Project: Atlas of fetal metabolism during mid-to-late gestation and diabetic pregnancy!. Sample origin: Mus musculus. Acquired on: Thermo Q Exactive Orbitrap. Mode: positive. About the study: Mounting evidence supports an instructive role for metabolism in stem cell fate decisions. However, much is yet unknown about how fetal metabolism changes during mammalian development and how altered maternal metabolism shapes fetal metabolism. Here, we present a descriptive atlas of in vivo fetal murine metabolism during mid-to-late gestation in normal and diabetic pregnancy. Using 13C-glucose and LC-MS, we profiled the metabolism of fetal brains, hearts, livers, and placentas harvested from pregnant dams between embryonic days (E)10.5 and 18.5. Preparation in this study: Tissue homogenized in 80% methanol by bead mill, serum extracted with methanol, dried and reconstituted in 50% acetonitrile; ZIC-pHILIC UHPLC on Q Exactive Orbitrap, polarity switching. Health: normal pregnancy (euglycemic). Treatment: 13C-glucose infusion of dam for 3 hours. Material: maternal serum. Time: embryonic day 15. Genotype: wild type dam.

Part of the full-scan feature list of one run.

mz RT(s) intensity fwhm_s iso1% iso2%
284.8691 830 6.5e4 21 - -
434.8904 830 6.4e4 18 - -
212.0607 830 3.8e4 56 - -
417.8637 830 2.6e4 18 - -
439.8459 830 2.2e4 18 - -
306.8510 830 1.9e4 21 - -
325.8955 830 1.6e4 21 - -
231.1156 830 1.6e4 254 - -
300.8429 830 1.2e4 18 - -
469.0191 830 1.1e4 18 - -
473.9743 830 1.1e4 14 - -
278.8611 830 1.1e4 14 - -
490.8913 830 7.3e3 14 - -
332.1841 830 6.9e3 210 - -
183.1376 830 5.2e3 43 - -
177.0857 830 5.1e3 35 - -
122.0269 834 5.2e4 180 - -
308.0898 834 3.7e4 87 - -
136.0424 834 1.4e4 140 - -
136.0615 834 9.8e3 203 - -
146.1172 834 6.4e3 190 - -
104.0591 834 5.6e3 43 - -
171.0531 834 5.6e3 88 - -
264.1585 834 4.9e3 46 - -
315.1481 834 4.7e3 46 - -
213.0978 837 3.5e5 267 - -
315.0787 837 2.3e5 63 10 -
293.0968 837 7.4e4 28 10 -
76.0398 837 5.8e4 172 - -
180.0861 837 2.8e4 219 - -
212.0807 837 1.4e4 133 - -
156.1016 837 1.1e4 220 - -
173.1165 837 9.9e3 211 - -
218.1380 837 8.0e3 207 - -
382.1990 837 7.3e3 88 - -
185.1532 837 7.2e3 186 - -
186.1233 837 6.2e3 63 - -
225.1225 837 5.8e3 42 - -
118.0725 837 5.6e3 183 - -
286.2003 837 5.4e3 70 - -
331.0009 837 5.3e3 49 - -
216.1225 837 5.3e3 169 - -
171.1201 837 5.1e3 120 - -
160.1076 837 4.7e3 49 - -
232.1175 837 4.7e3 35 - -
337.8978 841 2.6e5 18 - -
354.9243 841 2.0e5 18 - -
359.8797 841 8.0e4 18 - -
342.8532 841 7.9e4 18 - -
364.8351 841 6.7e4 18 - -
105.0741 841 2.2e4 186 - -
386.8167 841 2.1e4 18 - -
171.1374 841 1.7e4 116 - -
284.1958 841 1.1e4 158 - -
153.0906 841 7.4e3 197 - -
134.0808 841 5.9e3 32 - -
289.0476 844 1.1e4 28 - -
342.2008 844 9.9e3 130 - -
81.0174 844 6.1e3 183 - -
157.0798 844 5.5e3 25 - -
197.1530 844 5.3e3 88 - -
212.1281 848 4.3e4 148 - -
262.1428 848 7.7e3 179 - -
243.1366 848 5.6e3 46 - -
154.0858 848 4.9e3 32 - -
104.0708 851 4.6e5 220 - -
315.1572 851 2.8e4 165 - -
172.0964 851 1.5e4 247 - -
228.2315 851 1.1e4 220 - -
309.1645 851 1.0e4 144 - -
332.0529 851 9.3e3 165 - -
262.9060 851 6.6e3 155 - -
118.1000 851 6.3e3 207 - -
212.0134 855 4.0e4 56 - -
212.0862 855 3.2e4 203 - -
220.9246 855 3.0e4 197 - -
212.1733 855 2.1e4 21 - -
212.0735 855 1.5e4 63 - -
212.1111 855 1.2e4 151 - -
118.0512 855 6.5e3 137 - -
199.9970 855 6.3e3 77 - -
147.1012 855 5.4e3 28 - -
142.9478 858 1.0e5 210 - -
236.9975 858 1.8e4 207 - -
354.0346 858 1.1e4 197 - -
95.0606 858 6.6e3 28 - -
278.9021 858 6.1e3 102 - -
262.1231 858 5.2e3 67 - -
167.1063 862 7.8e3 207 - -
218.9355 862 7.1e3 169 - -
395.9182 862 5.1e3 21 - -
244.1170 865 7.5e3 183 - -
277.0939 869 9.4e3 155 - -
300.2005 872 5.3e3 151 - -
220.1770 872 4.7e3 32 - -
144.1380 876 6.5e3 197 - -
189.1226 876 5.1e3 18 - -
135.0802 876 4.5e3 39 - -
289.9329 876 4.4e3 25 - -
212.1362 879 1.3e4 144 - -
427.9306 879 7.6e3 109 - -
150.0263 883 5.7e3 42 - -
347.9800 886 7.3e3 92 - -
122.0811 890 4.9e4 234 - -
173.0805 890 7.8e3 214 - -
278.2105 890 6.3e3 42 - -
117.0699 893 1.1e4 220 - -
216.0474 893 9.7e3 151 - -
188.0914 893 4.8e3 49 - -
315.0787 897 3.2e5 14 9 -
197.0164 897 7.5e4 155 - -
293.0968 897 6.5e4 14 - -
346.9807 897 4.4e4 120 - -
212.0838 897 3.8e4 247 - -
235.0797 897 3.0e4 217 - -
331.0435 897 2.3e4 18 - -
215.0935 897 2.0e4 267 - -
173.0165 897 1.8e4 137 - -
212.1148 897 1.6e4 39 - -
432.8860 897 1.5e4 116 - -
256.9826 897 1.3e4 127 - -
545.9968 897 1.3e4 102 - -
257.9665 897 1.0e4 155 - -
240.0472 897 9.9e3 151 - -
294.0241 897 9.5e3 134 - -
195.9767 897 7.3e3 155 - -
355.9435 897 7.1e3 123 - -
313.9327 897 7.0e3 74 - -
134.0808 897 6.7e3 113 - -
190.1433 897 6.6e3 176 - -
200.1639 897 5.5e3 81 - -
296.2572 897 5.2e3 71 - -
351.9361 900 4.9e4 119 - -
212.1765 900 3.9e4 105 - -
274.9931 900 3.7e4 127 - -
241.1538 900 3.6e4 287 14 -
370.9807 900 2.2e4 116 - -
311.9438 900 1.4e4 116 - -
166.1070 900 1.3e4 220 - -
158.9216 900 1.2e4 200 - -
313.9537 900 9.8e3 116 - -
199.9796 900 7.2e3 127 - -
308.9986 900 6.2e3 95 - -
186.1232 900 5.8e3 98 - -
367.9099 900 5.6e3 81 - -
198.1485 900 5.4e3 74 - -
113.0710 900 5.3e3 127 - -
373.9437 904 2.0e4 113 - -
212.1080 904 1.2e4 200 - -
159.0760 904 1.2e4 241 - -
221.0163 904 1.2e4 130 - -
352.9702 904 8.9e3 123 - -
377.9237 904 7.0e3 106 - -
165.1131 904 6.6e3 56 - -
541.0412 904 6.3e3 71 - -
169.0855 904 5.5e3 106 - -
375.9360 907 3.7e4 141 15 -
212.0588 907 3.5e4 18 - -
251.9773 907 2.8e4 137 - -
233.9670 907 2.0e4 123 - -
331.9431 907 9.9e3 134 - -
274.1751 907 7.5e3 78 - -
184.1329 907 7.3e3 207 - -
113.0597 907 6.6e3 179 - -
187.1322 907 5.6e3 91 - -
275.9423 907 5.3e3 60 - -
180.0023 907 5.2e3 70 - -
335.9438 907 5.0e3 35 - -
161.0917 907 4.8e3 28 - -
261.1201 911 4.4e4 176 - -
352.9196 911 6.6e3 92 - -
198.0004 915 3.6e4 162 - -
212.0107 915 3.4e4 81 - -
212.0526 915 1.3e4 130 - -
414.8753 915 7.6e3 99 - -
352.9360 915 7.3e3 120 - -
181.1218 915 5.9e3 113 - -
251.9926 915 4.6e3 35 - -
143.0699 915 4.5e3 32 - -
212.0634 918 3.0e4 35 - -
164.0914 918 2.0e4 247 - -
269.0037 918 1.6e4 123 - -
280.9827 918 9.2e3 137 - -
379.8982 918 5.6e3 71 - -
198.1230 918 4.7e3 49 - -
204.1591 918 4.4e3 42 - -
193.0943 922 1.0e5 113 8 -
209.0682 922 5.1e4 113 - -
250.9933 922 3.8e4 137 - -
212.1313 922 2.3e4 46 - -
274.9430 922 2.0e4 134 - -
454.8676 922 1.5e4 116 - -
434.8654 922 6.8e3 91 - -
334.9599 922 6.8e3 78 - -
201.1118 922 6.5e3 186 - -
316.9901 922 6.0e3 63 - -
155.9898 922 5.9e3 123 - -
298.9586 922 5.8e3 95 - -
112.0757 922 5.7e3 77 - -
289.9330 922 5.1e3 42 - -
